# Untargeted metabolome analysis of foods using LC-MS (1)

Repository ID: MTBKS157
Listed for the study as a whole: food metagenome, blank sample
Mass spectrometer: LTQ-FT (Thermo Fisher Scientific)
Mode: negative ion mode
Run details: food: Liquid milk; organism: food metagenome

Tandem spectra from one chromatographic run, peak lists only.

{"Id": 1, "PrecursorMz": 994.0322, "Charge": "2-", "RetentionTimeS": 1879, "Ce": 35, "ms2": [[950.4290, 129], [951.5326, 31], [963.3967, 137], [964.1671, 68], [972.3683, 999], [973.3007, 71], [976.1660, 25], [977.0251, 21]]}

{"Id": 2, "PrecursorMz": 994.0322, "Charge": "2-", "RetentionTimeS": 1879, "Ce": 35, "ms2": [[699.4825, 21], [930.4274, 25], [941.2991, 20], [950.0588, 119], [950.7539, 37], [951.3857, 34], [954.5582, 35], [963.2927, 179], [964.1416, 39], [972.2671, 999], [1269.7062, 40]]}

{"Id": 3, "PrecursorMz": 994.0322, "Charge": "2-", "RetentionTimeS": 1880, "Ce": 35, "ms2": [[921.4828, 22], [941.4215, 42], [950.5471, 117], [951.2695, 53], [955.0071, 41], [963.4822, 127], [964.2622, 151], [972.4657, 999], [973.2417, 375], [977.5359, 33]]}

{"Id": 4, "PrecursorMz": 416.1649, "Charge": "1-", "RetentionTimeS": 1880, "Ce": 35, "ms2": [[356.2262, 999], [370.1691, 31], [398.9904, 24]]}

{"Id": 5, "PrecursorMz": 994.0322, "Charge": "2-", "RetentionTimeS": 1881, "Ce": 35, "ms2": [[951.0208, 104], [951.7939, 74], [963.9785, 180], [964.6135, 193], [965.3879, 30], [972.8385, 999], [973.6826, 240], [974.5073, 23], [1071.3828, 22], [1142.6428, 30]]}

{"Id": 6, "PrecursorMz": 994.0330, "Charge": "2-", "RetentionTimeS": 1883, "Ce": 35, "ms2": [[788.9078, 25], [805.5177, 37], [916.7113, 29], [921.6455, 22], [950.0264, 58], [950.9021, 36], [954.9094, 25], [963.5260, 231], [972.2417, 999], [973.5771, 31], [1269.5208, 22]]}

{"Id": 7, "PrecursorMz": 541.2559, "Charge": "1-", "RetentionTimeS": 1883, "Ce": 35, "ms2": [[311.3004, 36], [366.3216, 85], [394.2816, 138], [412.3813, 999], [495.0399, 35], [497.2127, 54], [523.6543, 40]]}

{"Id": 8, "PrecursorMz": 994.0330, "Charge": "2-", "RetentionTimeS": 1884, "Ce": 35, "ms2": [[708.7861, 23], [763.6591, 27], [921.2782, 43], [950.1497, 82], [951.3362, 63], [963.3868, 201], [964.3324, 106], [972.4653, 999], [973.3439, 38], [976.4440, 43], [977.1725, 50], [1399.7001, 22], [1939.4559, 145]]}

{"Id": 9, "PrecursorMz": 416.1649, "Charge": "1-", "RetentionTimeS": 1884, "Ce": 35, "ms2": [[356.2445, 999]]}

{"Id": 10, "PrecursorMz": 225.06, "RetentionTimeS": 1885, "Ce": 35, "ms2": [[163.1164, 47], [178.9943, 999], [180.9889, 67], [194.9725, 43], [207.0533, 363], [208.9754, 42]]}

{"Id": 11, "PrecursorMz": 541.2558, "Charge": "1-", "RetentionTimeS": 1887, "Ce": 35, "ms2": [[284.2436, 54], [311.2053, 47], [351.2507, 52], [366.3549, 85], [394.2325, 187], [412.3898, 999]]}

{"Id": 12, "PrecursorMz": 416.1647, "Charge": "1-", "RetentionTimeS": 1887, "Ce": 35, "ms2": [[356.2132, 999]]}

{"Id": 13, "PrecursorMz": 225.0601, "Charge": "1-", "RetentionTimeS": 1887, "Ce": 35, "ms2": [[178.9908, 999], [195.1243, 70], [207.1816, 158], [209.1989, 20]]}

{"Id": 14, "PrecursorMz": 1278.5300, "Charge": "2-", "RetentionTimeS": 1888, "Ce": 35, "ms2": [[745.2842, 33], [789.5136, 38], [1098.6711, 38], [1109.1279, 35], [1138.4420, 92], [1147.5391, 125], [1148.2020, 96], [1156.7646, 177], [1187.3768, 68], [1196.5342, 145], [1197.1470, 80], [1198.3265, 38], [1205.5586, 146], [1211.5382, 162], [1212.1851, 230], [1220.7147, 999], [1229.5529, 373], [1230.1721, 298], [1256.8376, 73], [1260.7979, 391], [1652.4535, 41], [1810.9474, 36]]}

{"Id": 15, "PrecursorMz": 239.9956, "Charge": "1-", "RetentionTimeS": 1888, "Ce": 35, "ms2": [[151.0549, 76], [160.0414, 149], [160.9623, 999], [162.1194, 124], [197.0118, 79], [212.9086, 20], [223.1044, 53]]}

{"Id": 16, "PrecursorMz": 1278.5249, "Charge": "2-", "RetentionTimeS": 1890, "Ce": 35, "ms2": [[1091.7019, 30], [1132.7700, 50], [1138.8879, 58], [1147.6720, 295], [1156.6678, 237], [1188.4390, 67], [1196.4993, 135], [1197.1438, 170], [1198.5435, 37], [1205.7843, 341], [1207.7289, 65], [1211.7053, 247], [1212.3705, 79], [1220.7263, 934], [1229.8628, 999], [1256.4718, 60], [1260.6637, 331], [1652.5181, 39], [1669.6918, 34], [1731.7659, 29], [1846.4006, 30], [1926.8981, 39]]}

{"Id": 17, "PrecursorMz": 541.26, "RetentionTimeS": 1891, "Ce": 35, "ms2": [[266.2277, 22], [284.2269, 36], [311.0290, 92], [366.2701, 64], [371.2431, 60], [390.9455, 25], [394.2510, 231], [412.3426, 999], [495.3578, 73], [497.3331, 20], [520.2440, 35], [522.1264, 61], [522.9207, 34], [524.5187, 31]]}

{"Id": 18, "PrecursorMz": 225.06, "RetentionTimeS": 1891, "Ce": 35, "ms2": [[179.0358, 999], [206.9474, 212]]}

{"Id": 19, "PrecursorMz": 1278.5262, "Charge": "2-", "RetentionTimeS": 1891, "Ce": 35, "ms2": [[789.4858, 38], [1138.9172, 48], [1147.8392, 279], [1156.8083, 330], [1157.8031, 47], [1187.7759, 39], [1196.8335, 241], [1197.7002, 35], [1205.8547, 380], [1206.6541, 26], [1207.8655, 36], [1211.8793, 277], [1212.7795, 72], [1220.9302, 765], [1221.6771, 101], [1229.9502, 999], [1247.6688, 31], [1252.2689, 50], [1260.9854, 566], [1669.6140, 25], [1926.6771, 43], [1927.8918, 41]]}

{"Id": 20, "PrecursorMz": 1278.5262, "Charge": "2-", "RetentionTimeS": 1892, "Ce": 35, "ms2": [[789.6250, 35], [865.2004, 37], [1057.0898, 55], [1138.5374, 90], [1147.6029, 347], [1156.5544, 267], [1179.5164, 39], [1187.6901, 40], [1196.6276, 364], [1202.8619, 45], [1205.6333, 308], [1211.6932, 379], [1220.5704, 999], [1229.6935, 946], [1238.6202, 64], [1247.5551, 80], [1256.7318, 52], [1260.5436, 503], [1633.7676, 77], [1669.7197, 37], [1731.0144, 75], [1784.8181, 54]]}

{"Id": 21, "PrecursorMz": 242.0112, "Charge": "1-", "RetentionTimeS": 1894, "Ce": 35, "ms2": [[79.8992, 86], [80.8686, 96], [159.9983, 289], [161.9919, 999], [178.0347, 24]]}

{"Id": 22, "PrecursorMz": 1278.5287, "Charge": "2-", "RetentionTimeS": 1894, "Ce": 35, "ms2": [[789.5907, 34], [1100.0958, 31], [1134.5664, 28], [1147.7236, 363], [1156.6646, 224], [1175.0554, 33], [1187.5347, 32], [1196.6399, 218], [1198.6213, 46], [1203.1965, 27], [1205.5001, 305], [1206.1476, 97], [1211.8472, 486], [1220.8367, 999], [1229.7590, 785], [1247.9990, 40], [1251.8046, 70], [1256.4276, 26], [1260.5471, 352], [1261.1838, 162], [1730.7649, 29], [1926.7960, 52]]}

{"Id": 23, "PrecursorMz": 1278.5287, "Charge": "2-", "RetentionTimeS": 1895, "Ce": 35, "ms2": [[1147.5405, 60], [1156.6133, 65], [1196.6340, 88], [1205.6035, 53], [1211.6254, 134], [1220.5668, 318], [1229.5642, 279], [1260.6052, 150], [1926.7249, 23], [1988.1503, 999]]}

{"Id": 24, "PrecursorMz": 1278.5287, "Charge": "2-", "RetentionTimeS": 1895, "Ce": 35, "ms2": [[789.5817, 38], [1138.8145, 48], [1147.7233, 246], [1148.5778, 33], [1156.8601, 363], [1196.8340, 240], [1199.0004, 30], [1205.7854, 405], [1207.9843, 46], [1211.5132, 116], [1212.2472, 270], [1220.8292, 999], [1221.6594, 150], [1229.9166, 902], [1230.6433, 108], [1247.9480, 35], [1256.9270, 47], [1260.5229, 245], [1261.1924, 356], [1651.5963, 31], [1669.7913, 33], [1926.7465, 39]]}

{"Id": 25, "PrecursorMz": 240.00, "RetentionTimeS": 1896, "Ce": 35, "ms2": [[159.9693, 999], [195.9241, 57]]}

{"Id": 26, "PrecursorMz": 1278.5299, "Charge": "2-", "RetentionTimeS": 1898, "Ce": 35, "ms2": [[594.5776, 38], [789.4640, 97], [1116.5491, 36], [1134.7341, 38], [1138.5664, 63], [1147.4502, 277], [1156.6567, 325], [1187.5514, 43], [1196.3831, 185], [1202.7024, 41], [1205.5844, 339], [1211.6418, 460], [1220.5967, 811], [1229.5764, 999], [1247.5959, 38], [1251.8665, 91], [1260.6299, 615], [1470.5046, 36], [1669.7109, 68], [1828.8795, 49], [1846.8582, 34], [1926.7430, 107]]}

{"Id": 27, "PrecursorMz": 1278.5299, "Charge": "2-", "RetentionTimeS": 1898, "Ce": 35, "ms2": [[789.5758, 55], [1138.8572, 54], [1147.5154, 121], [1148.1167, 229], [1156.9053, 286], [1157.6125, 48], [1187.8879, 57], [1196.8577, 310], [1203.0497, 49], [1205.8091, 487], [1208.1525, 54], [1211.8472, 442], [1212.6835, 129], [1220.6138, 615], [1221.2180, 999], [1229.5801, 641], [1230.2271, 853], [1252.4023, 48], [1257.1191, 54], [1260.5460, 255], [1261.1838, 341], [1651.6283, 50]]}

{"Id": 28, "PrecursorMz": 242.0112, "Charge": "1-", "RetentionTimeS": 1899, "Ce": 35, "ms2": [[79.8681, 127], [150.8152, 24], [160.0421, 297], [162.0563, 999]]}

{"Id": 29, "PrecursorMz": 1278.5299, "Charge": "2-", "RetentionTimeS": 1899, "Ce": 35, "ms2": [[789.5650, 50], [1135.0594, 25], [1142.5220, 26], [1148.0227, 131], [1148.6558, 114], [1156.3547, 25], [1157.2842, 267], [1190.1226, 39], [1196.9009, 219], [1197.6073, 118], [1198.9032, 26], [1206.2700, 308], [1207.4166, 25], [1212.3625, 382], [1213.2175, 34], [1221.3550, 999], [1230.2810, 887], [1231.2207, 60], [1252.3035, 49], [1257.7869, 28], [1261.2566, 359], [1262.2150, 89]]}

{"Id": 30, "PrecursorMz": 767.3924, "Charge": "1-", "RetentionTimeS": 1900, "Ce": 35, "ms2": [[241.1722, 38], [294.3062, 89], [326.3879, 77], [383.8460, 70], [412.9487, 61], [454.3295, 999], [457.6682, 248], [480.3806, 303], [525.5351, 235], [538.5095, 54], [568.7458, 128], [577.7746, 163], [621.1890, 215], [625.4387, 154], [643.6097, 101], [670.5776, 108], [676.6581, 68], [707.5945, 135], [716.3290, 120], [720.7047, 152], [724.7784, 68], [749.3281, 721]]}

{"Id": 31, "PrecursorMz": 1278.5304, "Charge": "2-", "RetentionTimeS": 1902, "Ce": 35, "ms2": [[790.5991, 34], [1109.5602, 32], [1139.3201, 72], [1148.2587, 306], [1157.2805, 388], [1188.2064, 46], [1197.1888, 392], [1203.5881, 50], [1206.2389, 448], [1208.0869, 35], [1212.2057, 433], [1213.2954, 37], [1221.0555, 700], [1221.7213, 602], [1230.3196, 999], [1231.2571, 36], [1248.4312, 46], [1261.0544, 378], [1261.6580, 272], [1669.4962, 33], [1670.5177, 37], [1928.8080, 32]]}

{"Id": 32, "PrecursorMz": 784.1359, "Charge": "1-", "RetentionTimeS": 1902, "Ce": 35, "ms2": [[254.9872, 25], [346.0600, 423], [437.1605, 999], [455.0478, 35], [517.1826, 26], [682.8133, 34], [765.3338, 74], [766.2899, 104]]}

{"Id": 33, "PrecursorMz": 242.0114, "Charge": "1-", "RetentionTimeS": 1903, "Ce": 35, "ms2": [[79.9080, 185], [151.0372, 32], [160.0564, 314], [161.9936, 999], [224.0964, 27]]}

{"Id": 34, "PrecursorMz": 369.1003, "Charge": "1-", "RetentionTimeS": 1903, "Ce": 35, "ms2": [[321.2133, 21], [323.1519, 999], [351.1954, 33]]}

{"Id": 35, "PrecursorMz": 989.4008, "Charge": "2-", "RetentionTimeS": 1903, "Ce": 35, "ms2": [[502.1423, 63], [594.2913, 46], [800.4585, 83], [806.4250, 39], [821.6774, 54], [845.4767, 101], [859.2391, 53], [899.0753, 87], [907.6158, 999], [916.5469, 167], [949.6327, 71], [950.4482, 86], [958.5417, 73], [963.1317, 66], [967.3749, 120], [970.2002, 54], [971.5029, 630], [972.1085, 118], [1232.7133, 153], [1331.5594, 40], [1348.5610, 52], [1470.5629, 64]]}

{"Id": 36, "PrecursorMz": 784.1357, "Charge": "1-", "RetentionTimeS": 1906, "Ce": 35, "ms2": [[346.2121, 393], [437.1537, 999], [501.2975, 26], [664.2985, 48], [698.2551, 26], [709.6853, 24], [739.6111, 33], [765.4623, 103], [766.1918, 38]]}

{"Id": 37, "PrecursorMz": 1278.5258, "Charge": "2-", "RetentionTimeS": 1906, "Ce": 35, "ms2": [[789.5341, 31], [790.6511, 30], [1126.3064, 27], [1139.1245, 63], [1148.2084, 272], [1157.0652, 241], [1157.7266, 106], [1188.2107, 41], [1197.2135, 237], [1199.3132, 62], [1206.2119, 380], [1208.4558, 49], [1212.2280, 351], [1221.0608, 686], [1221.6625, 460], [1230.2646, 999], [1231.1440, 59], [1252.0527, 36], [1252.7478, 32], [1257.2954, 38], [1261.3373, 606], [1927.4968, 45]]}

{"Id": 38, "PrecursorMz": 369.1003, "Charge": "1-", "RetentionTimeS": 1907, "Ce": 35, "ms2": [[323.1992, 999], [325.1488, 24], [350.8746, 30], [351.7281, 22]]}

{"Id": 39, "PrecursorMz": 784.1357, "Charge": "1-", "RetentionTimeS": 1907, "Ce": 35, "ms2": [[346.1135, 679], [347.1949, 374], [408.1360, 30], [437.3049, 999], [438.1852, 622], [518.2050, 218], [702.9825, 130], [724.5732, 211], [738.6848, 117], [767.4058, 57], [775.4853, 38]]}

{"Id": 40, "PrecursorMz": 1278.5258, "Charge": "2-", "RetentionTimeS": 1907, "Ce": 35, "ms2": [[790.6342, 34], [1139.8562, 79], [1148.1046, 76], [1148.8119, 158], [1157.6597, 200], [1188.7682, 39], [1196.9791, 31], [1197.7601, 197], [1199.4590, 33], [1205.9211, 51], [1206.7273, 254], [1207.7479, 34], [1208.6656, 34], [1212.7289, 347], [1221.8293, 999], [1222.6462, 47], [1230.6511, 559], [1231.2910, 233], [1252.7605, 33], [1261.7216, 408], [1262.6674, 42], [1928.5707, 34]]}

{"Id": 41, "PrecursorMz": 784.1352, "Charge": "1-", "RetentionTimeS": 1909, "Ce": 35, "ms2": [[346.1232, 287], [437.1683, 999], [541.5139, 25], [639.2706, 34], [690.8715, 21], [765.3953, 36]]}

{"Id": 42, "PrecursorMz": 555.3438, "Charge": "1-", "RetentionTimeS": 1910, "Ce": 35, "ms2": [[183.2346, 76], [201.0750, 988], [227.2441, 30], [245.2104, 999], [255.1732, 26], [352.3422, 44], [396.4455, 175], [435.1852, 42], [440.3716, 265], [467.3450, 107], [511.4446, 463], [537.2473, 76], [546.4742, 23]]}

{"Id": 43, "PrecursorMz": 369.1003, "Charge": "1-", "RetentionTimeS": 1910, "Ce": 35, "ms2": [[323.1412, 999], [333.2768, 37], [350.9771, 21]]}

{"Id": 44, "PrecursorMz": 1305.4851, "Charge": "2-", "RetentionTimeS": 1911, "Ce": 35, "ms2": [[791.9967, 60], [842.3236, 78], [1136.5881, 114], [1174.9819, 90], [1183.8136, 329], [1214.7965, 120], [1225.7028, 88], [1232.7295, 219], [1238.6030, 172], [1239.2443, 98], [1247.4170, 365], [1248.1692, 77], [1249.2310, 75], [1256.6299, 738], [1283.6199, 131], [1287.5420, 999], [1723.5465, 58], [1837.2952, 92], [1883.6359, 117], [1900.8241, 72], [1933.3949, 103], [1995.2567, 54]]}

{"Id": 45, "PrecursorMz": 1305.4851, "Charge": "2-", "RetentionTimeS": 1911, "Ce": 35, "ms2": [[841.2220, 195], [1029.4340, 147], [1174.6589, 244], [1223.8594, 207], [1225.1809, 155], [1229.3857, 86], [1232.2303, 282], [1241.6846, 112], [1247.5210, 999], [1256.0756, 225], [1277.8657, 221], [1283.7200, 380], [1288.0234, 221], [1293.4058, 174], [1447.6417, 109], [1488.6366, 209], [1521.9242, 143], [1723.5682, 137], [1842.6707, 915], [1963.0924, 107], [1973.9191, 108], [1994.0569, 373]]}

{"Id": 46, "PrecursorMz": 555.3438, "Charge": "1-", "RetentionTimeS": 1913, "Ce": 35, "ms2": [[183.1335, 56], [201.0482, 999], [227.1910, 58], [245.1711, 682], [352.3961, 22], [396.3022, 205], [440.4071, 296], [454.3832, 41], [467.4992, 70], [509.1660, 27], [511.4274, 509], [537.3630, 22]]}

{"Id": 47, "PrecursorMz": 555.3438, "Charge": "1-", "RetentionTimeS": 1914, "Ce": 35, "ms2": [[185.2135, 27], [201.1186, 999], [202.1735, 218], [227.8189, 36], [245.1302, 545], [246.1902, 278], [345.2928, 21], [396.4334, 159], [397.3972, 106], [440.3803, 124], [441.3713, 130], [467.4464, 21], [468.2101, 65], [468.8426, 28], [481.8261, 21], [487.9194, 35], [511.4422, 135], [512.3460, 265], [538.3463, 22]]}

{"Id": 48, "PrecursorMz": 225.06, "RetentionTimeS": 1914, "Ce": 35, "ms2": [[162.9166, 27], [179.0294, 999], [181.1184, 39], [187.0451, 22], [207.1050, 134]]}

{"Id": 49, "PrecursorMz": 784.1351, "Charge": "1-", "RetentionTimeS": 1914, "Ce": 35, "ms2": [[346.1829, 417], [347.0636, 165], [437.1686, 999], [438.2557, 890], [517.2904, 37], [656.8570, 26], [681.7938, 31], [741.6738, 23], [746.4443, 26], [748.4213, 42], [765.8767, 115], [766.6367, 171], [767.4015, 23]]}

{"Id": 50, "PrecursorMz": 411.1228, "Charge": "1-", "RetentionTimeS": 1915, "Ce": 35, "ms2": [[118.0954, 268], [144.0691, 999], [159.8778, 121], [212.0000, 106], [265.2194, 41], [305.3162, 62], [310.8554, 155], [315.2709, 152], [319.0447, 84], [326.7749, 146], [339.3167, 105], [341.1349, 48], [351.0833, 111], [365.1136, 602], [367.3904, 165], [375.4579, 296], [393.1082, 450], [394.0691, 345]]}

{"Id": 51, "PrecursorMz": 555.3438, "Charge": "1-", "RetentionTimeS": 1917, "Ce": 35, "ms2": [[183.1690, 70], [201.1581, 999], [245.1864, 784], [345.1830, 20], [396.4538, 256], [440.3715, 296], [454.2643, 41], [467.5465, 100], [480.8037, 22], [511.4725, 431]]}

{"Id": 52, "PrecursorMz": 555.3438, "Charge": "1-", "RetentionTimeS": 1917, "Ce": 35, "ms2": [[183.0320, 48], [201.1864, 999], [202.1678, 249], [245.1279, 724], [246.1434, 302], [396.4728, 200], [397.4720, 182], [440.4413, 227], [441.3996, 141], [454.3652, 34], [467.6898, 35], [469.9924, 39], [472.1144, 39], [472.7567, 39], [489.7787, 27], [509.5716, 38], [511.2770, 269], [512.3867, 355], [513.4720, 40], [537.5089, 34], [538.5959, 65], [555.3450, 29]]}

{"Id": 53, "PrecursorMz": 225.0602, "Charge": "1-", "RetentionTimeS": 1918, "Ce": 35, "ms2": [[119.0988, 34], [164.9503, 24], [178.9774, 999], [207.0826, 205], [209.0764, 42]]}

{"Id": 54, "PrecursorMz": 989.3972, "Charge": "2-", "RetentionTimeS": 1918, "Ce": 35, "ms2": [[692.4091, 25], [727.5471, 34], [803.4933, 29], [834.3185, 66], [849.2834, 60], [858.4784, 35], [876.9752, 43], [885.4076, 25], [907.4215, 316], [916.2964, 54], [916.9224, 63], [947.6731, 65], [949.6207, 38], [956.6758, 43], [958.5300, 77], [962.6133, 72], [965.6285, 50], [971.5317, 999], [972.6948, 53], [1250.8362, 26], [1348.7086, 47], [1452.5724, 25]]}

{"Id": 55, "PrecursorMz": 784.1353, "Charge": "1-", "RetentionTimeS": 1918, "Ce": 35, "ms2": [[241.1169, 51], [242.1547, 84], [346.2099, 313], [347.1068, 124], [437.1911, 999], [438.2533, 799], [518.3957, 61], [611.5566, 77], [686.4495, 58], [723.6885, 35], [729.6851, 145], [735.3199, 50], [736.2745, 27], [739.0356, 35], [739.7412, 45], [741.6915, 84], [762.5601, 123], [766.4841, 48], [768.2556, 23]]}

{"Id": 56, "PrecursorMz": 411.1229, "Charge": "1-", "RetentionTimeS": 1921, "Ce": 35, "ms2": [[118.0122, 745], [143.9927, 923], [159.9018, 56], [237.1525, 47], [277.1396, 61], [282.1537, 23], [292.1675, 30], [296.2673, 90], [318.8846, 105], [342.9220, 22], [346.9476, 48], [353.1709, 43], [365.1183, 999], [367.3339, 95], [369.4261, 71], [375.1850, 145], [381.1588, 154], [383.1198, 92], [391.0657, 116], [392.9673, 200], [394.0802, 26]]}

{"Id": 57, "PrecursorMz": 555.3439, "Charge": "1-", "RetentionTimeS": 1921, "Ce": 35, "ms2": [[201.1328, 999], [202.1458, 371], [203.0798, 39], [245.2558, 708], [246.2043, 471], [322.6783, 77], [352.2847, 96], [396.3607, 48], [397.3537, 449], [410.9020, 27], [440.4377, 167], [441.1895, 316], [455.6920, 44], [467.4875, 49], [468.4408, 115], [483.0381, 28], [485.4860, 42], [511.0086, 205], [511.6711, 312], [512.5201, 506], [519.0540, 59], [539.2531, 37]]}

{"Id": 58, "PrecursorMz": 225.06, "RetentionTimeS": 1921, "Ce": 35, "ms2": [[179.0566, 999], [188.9987, 38], [204.8347, 31], [207.0757, 224]]}

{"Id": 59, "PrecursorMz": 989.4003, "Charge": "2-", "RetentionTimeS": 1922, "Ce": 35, "ms2": [[693.3304, 60], [710.3174, 67], [725.9403, 57], [745.5662, 64], [824.8390, 82], [834.3184, 154], [852.1543, 99], [858.6166, 170], [863.5186, 71], [899.1478, 126], [907.3854, 325], [908.1379, 289], [916.6326, 453], [950.2817, 59], [958.9717, 126], [962.6028, 57], [971.3784, 833], [972.0663, 999], [1232.7130, 84], [1233.6116, 67], [1250.3630, 56], [1977.8195, 176]]}

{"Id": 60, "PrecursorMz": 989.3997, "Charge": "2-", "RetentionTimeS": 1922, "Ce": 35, "ms2": [[625.1936, 66], [842.8745, 43], [858.6653, 93], [898.2350, 38], [907.3668, 276], [908.7379, 38], [916.4138, 259], [917.0526, 126], [934.8768, 36], [939.1212, 92], [949.2639, 49], [958.4185, 149], [959.3545, 56], [962.5676, 199], [970.8062, 58], [971.6117, 999], [972.5730, 45], [974.4031, 60], [1020.9359, 38], [1220.7345, 72], [1348.5474, 76], [1968.1898, 48]]}
